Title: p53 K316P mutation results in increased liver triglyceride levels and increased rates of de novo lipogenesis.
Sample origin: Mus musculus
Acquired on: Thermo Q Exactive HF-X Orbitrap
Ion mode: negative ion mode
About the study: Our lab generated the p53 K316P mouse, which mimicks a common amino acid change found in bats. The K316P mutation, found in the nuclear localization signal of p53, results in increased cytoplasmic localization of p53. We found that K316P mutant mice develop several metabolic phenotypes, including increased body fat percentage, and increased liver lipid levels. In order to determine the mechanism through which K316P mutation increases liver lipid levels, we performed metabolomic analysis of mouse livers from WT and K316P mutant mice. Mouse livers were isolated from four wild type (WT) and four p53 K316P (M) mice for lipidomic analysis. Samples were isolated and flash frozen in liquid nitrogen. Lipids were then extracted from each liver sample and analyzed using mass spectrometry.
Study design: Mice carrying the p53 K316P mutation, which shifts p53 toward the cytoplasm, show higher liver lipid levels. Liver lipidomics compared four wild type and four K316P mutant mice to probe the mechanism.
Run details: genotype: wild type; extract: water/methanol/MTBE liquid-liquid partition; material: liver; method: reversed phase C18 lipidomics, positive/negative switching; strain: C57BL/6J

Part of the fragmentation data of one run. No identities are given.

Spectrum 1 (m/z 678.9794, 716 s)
{166.9918, 100}
{678.9794, 23}
{314.9870, 16}
{61.0063, 9}
{399.0391, 4}
{50.9897, 4}
{124.1523, 4}
{78.9582, 3}

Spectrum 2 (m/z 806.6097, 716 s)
{359.2962, 100}
{61.0121, 25}
{712.3137, 17}
{307.1624, 10}
{165.0953, 10}
{108.9236, 10}
{90.9272, 9}

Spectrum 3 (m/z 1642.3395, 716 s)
{771.6391, 100}
{168.0422, 83}
{772.6445, 56}
{1089.0989, 9}
{174.4323, 9}
{276.3244, 8}
{128.9077, 8}
{285.4636, 8}

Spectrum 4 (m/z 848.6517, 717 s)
{61.9872, 100}
{78.9579, 16}
{61.0073, 14}
{704.9217, 13}
{100.0272, 8}
{326.1412, 8}
{292.3606, 8}
{741.7603, 8}
{80.9105, 8}
{93.8991, 7}
{89.9482, 7}

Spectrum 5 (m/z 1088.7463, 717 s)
{197.1290, 100}
{256.2036, 52}
{1088.7461, 51}
{143.1177, 41}
{101.0713, 39}
{893.6199, 39}
{186.1238, 38}
{155.0816, 36}
{144.1029, 33}
{321.6720, 30}
{123.0439, 27}
{116.9279, 27}
{390.6978, 26}
{271.2716, 25}

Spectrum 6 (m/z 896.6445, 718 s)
{112.9846, 100}
{68.9946, 56}
{525.7966, 4}
{590.3445, 4}
{133.9325, 4}

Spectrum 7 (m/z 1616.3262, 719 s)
{771.6362, 100}
{168.0425, 87}
{772.6440, 82}
{302.1903, 45}
{712.1146, 17}
{1513.9554, 15}
{712.2318, 13}
{814.1878, 12}
{166.0398, 11}
{176.8701, 9}
{195.8760, 9}

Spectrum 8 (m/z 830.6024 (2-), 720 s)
{59.0127, 100}
{89.0232, 91}
{279.2329, 51}
{119.0342, 42}
{71.0125, 42}
{101.0232, 39}
{113.0233, 36}
{327.2328, 35}
{61.0053, 31}
{622.6032, 30}
{372.2516, 20}
{78.9579, 19}
{348.0360, 17}
{60.0160, 17}
{244.0983, 15}
{59.7854, 15}
{317.7636, 15}
{134.8857, 15}

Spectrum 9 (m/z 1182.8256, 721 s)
{852.9551, 100}
{197.1295, 98}
{155.0820, 94}
{703.5611, 88}
{351.2419, 88}
{531.3075, 88}
{736.9407, 88}
{416.1578, 82}
{231.0580, 82}
{503.3329, 79}
{455.5345, 77}
{625.1277, 77}
{154.0067, 76}
{174.9925, 76}
{170.9148, 73}

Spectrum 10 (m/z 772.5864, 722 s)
{78.9579, 100}
{168.0425, 58}
{309.2809, 14}
{61.0066, 6}
{302.1924, 6}
{169.0456, 5}
{283.2650, 4}
{72.0260, 3}
{219.2674, 3}
{102.9186, 3}

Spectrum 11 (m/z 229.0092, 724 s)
{229.0090, 100}

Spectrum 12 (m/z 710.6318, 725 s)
{61.0079, 100}
{61.0046, 86}
{573.9163, 62}
{657.9963, 59}
{399.1176, 59}
{335.8687, 52}
{103.1115, 51}
{83.0290, 48}
{103.9847, 44}

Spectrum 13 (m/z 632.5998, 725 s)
{390.3742, 100}
{223.2062, 37}
{632.5972, 29}
{376.3570, 26}
{347.3307, 21}
{249.2221, 18}
{364.3584, 15}
{602.5854, 13}
{61.0070, 11}
{365.3429, 11}
{406.3686, 10}
{584.5803, 9}
{378.3725, 9}
{267.2322, 8}
{60.9170, 5}
{144.1379, 5}

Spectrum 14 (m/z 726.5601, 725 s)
{219.0659, 100}
{711.5349, 50}
{61.0022, 19}
{287.1286, 16}
{204.0426, 16}
{191.0357, 13}
{507.5819, 10}
{191.0715, 9}
{325.0889, 9}
{108.1317, 8}
{150.0098, 8}
{228.8456, 8}
{101.8580, 8}
{82.9993, 8}

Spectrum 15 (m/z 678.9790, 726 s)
{166.9917, 100}
{314.9873, 25}
{61.0133, 23}
{390.3766, 16}
{678.9761, 14}
{302.2422, 13}
{58.9355, 12}

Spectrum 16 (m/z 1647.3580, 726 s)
{785.6547, 100}
{168.0423, 83}
{786.6581, 70}
{169.0462, 4}
{302.2429, 4}
{712.8401, 3}
{174.4107, 2}
{115.4476, 2}
{1230.1685, 2}

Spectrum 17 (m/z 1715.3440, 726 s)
{785.6541, 100}
{786.6573, 58}
{168.0424, 52}
{752.2477, 11}
{1378.6656, 10}
{502.3488, 10}
{180.1509, 10}
{226.6904, 10}
{437.2761, 9}
{123.0891, 9}
{125.0752, 9}

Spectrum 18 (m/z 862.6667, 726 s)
{213.0137, 100}
{61.0061, 86}
{254.0271, 47}
{447.2885, 42}
{582.0410, 38}
{84.8701, 32}

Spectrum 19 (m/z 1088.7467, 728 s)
{197.1288, 100}
{155.0818, 75}
{302.2383, 66}
{143.1179, 63}
{186.1242, 51}
{256.2043, 47}
{144.1013, 47}
{101.0706, 44}
{89.9437, 37}
{890.2954, 37}
{90.9231, 34}
{531.6090, 34}
{185.1254, 31}
{225.1597, 30}

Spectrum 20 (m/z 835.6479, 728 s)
{78.9579, 100}
{214.7824, 71}
{168.0426, 69}
{785.6559, 39}
{61.0097, 15}
{377.7615, 8}
{283.2645, 8}
{137.0773, 7}

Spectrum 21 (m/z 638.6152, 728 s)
{267.2332, 100}
{382.3690, 99}
{394.3693, 84}
{339.3268, 73}
{380.3537, 60}
{338.3417, 44}
{638.6082, 37}
{364.3594, 36}
{255.2334, 24}
{61.0056, 22}
{321.3146, 15}
{225.2224, 12}
{61.0086, 12}
{594.9149, 12}
{53.0178, 11}
{147.1342, 11}
{59.0123, 11}
{166.9950, 10}

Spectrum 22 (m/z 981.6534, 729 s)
{112.9844, 100}
{839.4700, 12}
{104.8664, 11}
{623.0178, 10}
{399.4350, 10}
{319.8824, 9}
{628.7148, 9}
{351.1144, 9}
{361.4242, 9}

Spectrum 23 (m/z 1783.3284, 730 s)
{302.2393, 100}
{785.6530, 92}
{168.0431, 63}
{1489.0596, 57}
{786.6583, 56}
{380.3563, 54}
{230.3746, 51}
{1093.9692, 51}
{185.1275, 50}
{487.3882, 47}
{172.0091, 46}

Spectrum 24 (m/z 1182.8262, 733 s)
{706.2625, 100}
{143.1188, 72}
{197.1294, 62}
{709.3732, 55}
{821.4084, 49}
{831.3461, 49}
{233.9980, 44}

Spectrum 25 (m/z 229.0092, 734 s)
{229.0091, 100}

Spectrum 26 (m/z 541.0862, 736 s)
{497.0962, 100}
{213.0143, 77}
{61.0082, 10}
{195.0234, 8}
{304.7760, 5}
{257.0048, 5}
{525.3742, 4}
{131.9056, 4}
{142.1265, 4}
{179.8391, 4}

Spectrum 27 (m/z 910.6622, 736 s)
{112.9845, 100}
{68.9945, 42}
{443.9537, 18}
{323.8413, 17}
{436.0909, 16}
{129.8506, 16}
{84.9937, 15}

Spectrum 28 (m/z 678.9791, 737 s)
{166.9917, 100}
{314.9859, 17}
{678.9759, 15}
{302.1884, 7}
{61.0064, 4}
{61.0034, 4}
{97.9399, 4}
{274.8701, 3}

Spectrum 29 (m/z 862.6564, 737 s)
{302.1898, 100}
{213.0132, 87}
{61.0087, 84}
{278.2846, 48}
{570.8964, 45}
{125.9512, 38}
{128.8693, 38}

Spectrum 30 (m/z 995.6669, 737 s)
{112.9846, 100}
{302.2391, 26}
{713.2733, 11}
{105.1081, 10}

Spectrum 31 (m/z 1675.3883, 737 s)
{799.6661, 100}
{168.0423, 84}
{800.6758, 79}
{302.2371, 29}
{254.9801, 16}
{1557.7767, 15}
{255.0108, 14}
{317.4292, 12}
{200.7970, 12}
{447.4369, 12}
{474.1563, 12}

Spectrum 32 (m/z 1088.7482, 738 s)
{197.1290, 100}
{155.0821, 69}
{893.6152, 55}
{143.1179, 41}
{1088.7390, 38}
{302.1894, 35}
{256.2038, 33}
{101.0710, 33}
{326.2812, 30}
{282.1870, 29}
{190.2278, 25}
{144.1022, 24}
{183.8382, 24}
{583.7487, 23}

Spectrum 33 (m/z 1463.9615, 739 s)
{279.2331, 100}
{152.9954, 40}
{415.2257, 21}
{295.2277, 20}
{538.6279, 9}
{1451.7684, 8}
{670.3978, 8}
{195.0246, 6}

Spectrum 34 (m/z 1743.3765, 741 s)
{799.6725, 100}
{168.0425, 71}
{800.6796, 62}
{173.0928, 10}
{707.8713, 8}

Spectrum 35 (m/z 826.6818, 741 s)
{78.9579, 100}
{89.0232, 84}
{59.0126, 68}
{61.0044, 41}
{281.2489, 40}
{302.2349, 39}
{119.0338, 38}
{71.0127, 30}
{255.2328, 30}
{168.0421, 29}
{101.0234, 28}
{365.3430, 28}
{99.8851, 24}

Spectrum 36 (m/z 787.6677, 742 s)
{216.1031, 100}
{78.9578, 94}
{168.0425, 72}
{268.8500, 19}
{402.0965, 18}
{383.4231, 18}
{59.9380, 16}

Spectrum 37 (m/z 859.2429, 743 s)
{78.9580, 100}
{168.0427, 76}
{214.8109, 53}
{799.6706, 51}
{214.8368, 39}
{61.0043, 23}
{121.8450, 9}
{151.1592, 9}

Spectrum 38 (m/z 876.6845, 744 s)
{61.9872, 100}
{61.0138, 7}
{168.0421, 7}
{78.9580, 6}
{302.1830, 6}
{644.1260, 4}
{713.1147, 3}
{147.9601, 3}

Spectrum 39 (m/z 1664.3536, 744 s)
{799.6697, 100}
{168.0422, 49}
{806.9803, 7}
{862.3757, 7}
{551.0984, 7}
{166.7253, 6}
{226.1628, 5}

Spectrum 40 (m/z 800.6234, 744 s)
{78.9579, 100}
{168.0424, 64}
{169.0455, 4}
{61.0051, 4}
{61.0120, 2}
{667.9589, 2}
{703.4797, 2}
{347.6841, 2}
{234.1548, 2}
{157.9261, 2}

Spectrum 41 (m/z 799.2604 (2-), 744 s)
{168.0424, 100}
{1445.5464, 2}

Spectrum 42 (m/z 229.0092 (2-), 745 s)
{229.0094, 100}
{230.0128, 2}

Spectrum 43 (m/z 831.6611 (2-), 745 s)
{78.9579, 100}
{302.2321, 68}
{61.0055, 67}
{168.0422, 61}
{593.2048, 34}
{181.5868, 33}
{568.8342, 32}
{205.4765, 31}
{415.7420, 31}
{253.3819, 31}
{63.0526, 31}
{156.9797, 30}
{153.4840, 29}
{88.3066, 28}
{91.7406, 28}

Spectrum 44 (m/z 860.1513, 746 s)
{78.9579, 100}
{168.0422, 79}
{799.6711, 25}
{61.0087, 14}
{800.6735, 10}
{704.0428, 9}
{265.0719, 7}
{377.8558, 7}
{843.4764, 7}
{302.0241, 7}
{633.0873, 7}
{63.9072, 7}
{231.0402, 6}

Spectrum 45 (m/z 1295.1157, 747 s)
{1295.1133, 100}
{302.1835, 84}
{103.9186, 62}
{423.2045, 46}
{157.1822, 40}

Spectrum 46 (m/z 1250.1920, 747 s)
{1250.1931, 100}
{460.9501, 60}
{230.8401, 59}
{115.8701, 59}
{89.0247, 53}

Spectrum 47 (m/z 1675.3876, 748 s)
{799.6713, 100}
{168.0424, 89}
{800.6741, 77}
{799.5100, 7}
{204.5938, 4}
{994.7156, 4}
{325.4272, 4}

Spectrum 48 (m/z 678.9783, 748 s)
{166.9917, 100}
{314.9854, 15}
{678.9779, 12}
{61.0076, 10}
{552.1096, 4}
{60.9834, 4}

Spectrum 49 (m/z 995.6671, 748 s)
{112.9845, 100}
{168.0422, 9}
{658.1722, 8}
{594.4462, 8}
{224.0165, 7}
{165.8614, 7}

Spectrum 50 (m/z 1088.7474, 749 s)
{197.1286, 100}
{256.2025, 55}
{1088.7494, 47}
{155.0824, 40}
{144.1021, 37}
{508.3476, 31}
{98.0516, 30}
{106.8893, 28}
{180.0645, 28}
{1002.4297, 28}
{395.2758, 26}
{186.1241, 25}
{526.4622, 24}

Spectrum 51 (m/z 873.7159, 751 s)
{61.9872, 100}
{78.9580, 88}
{168.0426, 66}
{813.6830, 28}
{302.1929, 12}
{61.0084, 8}
{703.4755, 5}
{153.1319, 5}
{63.9918, 4}

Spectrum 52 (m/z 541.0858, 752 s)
{497.0949, 100}
{213.0138, 80}
{195.0240, 9}
{61.0093, 9}
{208.2242, 5}
{84.0915, 5}
{247.3036, 4}
{211.9806, 4}

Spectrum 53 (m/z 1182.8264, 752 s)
{197.1291, 100}
{703.3045, 90}
{433.2482, 87}
{143.1177, 83}
{488.0091, 82}
{172.1084, 81}
{258.0979, 76}
{160.0349, 73}
{433.1625, 72}
{422.7551, 69}

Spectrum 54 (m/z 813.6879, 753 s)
{78.9579, 100}
{168.0423, 73}
{813.6850, 25}
{61.0079, 6}
{685.3588, 2}

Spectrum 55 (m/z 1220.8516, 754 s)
{327.2318, 100}
{1163.9026, 83}
{282.6958, 83}
{703.0654, 81}
{699.9026, 77}
{150.0423, 77}
{171.8084, 67}

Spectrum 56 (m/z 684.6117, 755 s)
{61.0040, 100}
{61.9871, 73}
{601.4844, 42}
{50.9919, 41}

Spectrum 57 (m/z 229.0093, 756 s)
{229.0091, 100}

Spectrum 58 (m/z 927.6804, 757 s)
{214.8081, 100}
{112.9846, 52}
{214.8344, 40}
{184.9563, 14}

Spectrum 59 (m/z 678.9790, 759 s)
{166.9918, 100}
{314.9874, 17}
{678.9791, 14}
{61.0078, 9}
{518.1932, 4}
{371.1426, 3}
{486.2131, 3}

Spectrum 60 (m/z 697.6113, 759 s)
{61.9873, 100}
{302.2377, 29}
{61.0067, 17}
{61.0096, 15}
{428.9856, 14}
{315.1534, 13}
{475.1693, 13}
{140.8364, 12}

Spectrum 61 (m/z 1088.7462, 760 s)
{197.1288, 100}
{143.1181, 72}
{155.0813, 69}
{302.1874, 50}
{101.0707, 46}
{186.1245, 43}
{282.1802, 42}
{893.6167, 39}
{1088.7502, 37}
{1066.6375, 36}
{673.0048, 34}
{510.1694, 28}
{389.3683, 27}
{117.8876, 27}
{727.4578, 27}
{105.8765, 24}
{84.0068, 23}

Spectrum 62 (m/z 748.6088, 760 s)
{112.9846, 100}
{68.9945, 86}
{217.0489, 65}
{708.0682, 22}
{75.9194, 22}
{414.8962, 22}
{60.9895, 21}
{263.1118, 21}

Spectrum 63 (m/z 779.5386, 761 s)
{61.0124, 100}
{700.7175, 83}
{61.0095, 83}
{707.2023, 80}
{103.9188, 63}

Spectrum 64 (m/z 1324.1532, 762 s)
{216.2218, 100}
{1324.1617, 49}
{958.8804, 25}
{715.7836, 22}
{778.0032, 22}
{97.0108, 21}

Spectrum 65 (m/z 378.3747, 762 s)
{378.3741, 100}
{216.2141, 12}
{351.3603, 5}
{335.3298, 4}
{57.0334, 4}
{338.9867, 3}
{96.9596, 2}

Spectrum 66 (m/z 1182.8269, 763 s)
{215.0912, 100}
{155.0824, 16}
{263.8456, 15}
{801.9625, 15}
{1006.8198, 15}
{141.0657, 14}
{666.4612, 13}
{315.8258, 13}
{359.1607, 13}
{594.3739, 13}

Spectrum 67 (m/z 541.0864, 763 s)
{497.0946, 100}
{213.0143, 82}
{61.0074, 8}
{195.0229, 8}
{302.1890, 5}
{330.0538, 5}
{305.2658, 5}
{165.2162, 5}
{343.3538, 5}
{286.6943, 5}
{86.9728, 4}

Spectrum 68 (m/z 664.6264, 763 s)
{61.0077, 100}
{664.6212, 90}
{302.1860, 72}
{133.8353, 64}
{55.0212, 62}
{65.0341, 56}
{337.3469, 53}
{147.8540, 51}
{535.5644, 50}

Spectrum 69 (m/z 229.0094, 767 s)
{229.0094, 100}

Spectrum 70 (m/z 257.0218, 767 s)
{213.0144, 100}
{257.0247, 77}
{216.9901, 34}
{228.9891, 19}
{236.9958, 17}
{61.0080, 16}
{209.0023, 10}
{234.1838, 10}
{237.0195, 9}
{173.1841, 9}
{192.9140, 9}

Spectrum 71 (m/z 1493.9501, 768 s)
{279.2325, 100}
{152.9951, 67}
{277.2182, 35}
{302.1848, 28}
{710.5885, 16}
{415.2271, 15}
{413.2087, 14}
{433.2379, 13}
{272.2661, 12}
{316.2617, 11}
{498.9727, 11}
{365.7329, 11}
{442.9400, 10}

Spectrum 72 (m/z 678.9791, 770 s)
{166.9917, 100}
{314.9867, 15}
{678.9777, 12}
{61.0064, 5}
{395.0424, 5}
{555.2997, 4}
{207.1236, 3}

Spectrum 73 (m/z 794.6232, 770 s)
{219.0652, 100}
{61.0078, 42}
{779.6009, 29}
{267.2424, 22}
{361.1159, 21}
{204.0457, 20}
{680.1415, 19}
{427.9450, 18}
{456.4251, 18}
{296.9608, 17}

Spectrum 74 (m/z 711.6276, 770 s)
{61.9872, 100}
{61.0100, 42}
{380.1698, 28}
{704.9054, 26}
{86.0096, 23}
{167.8891, 22}
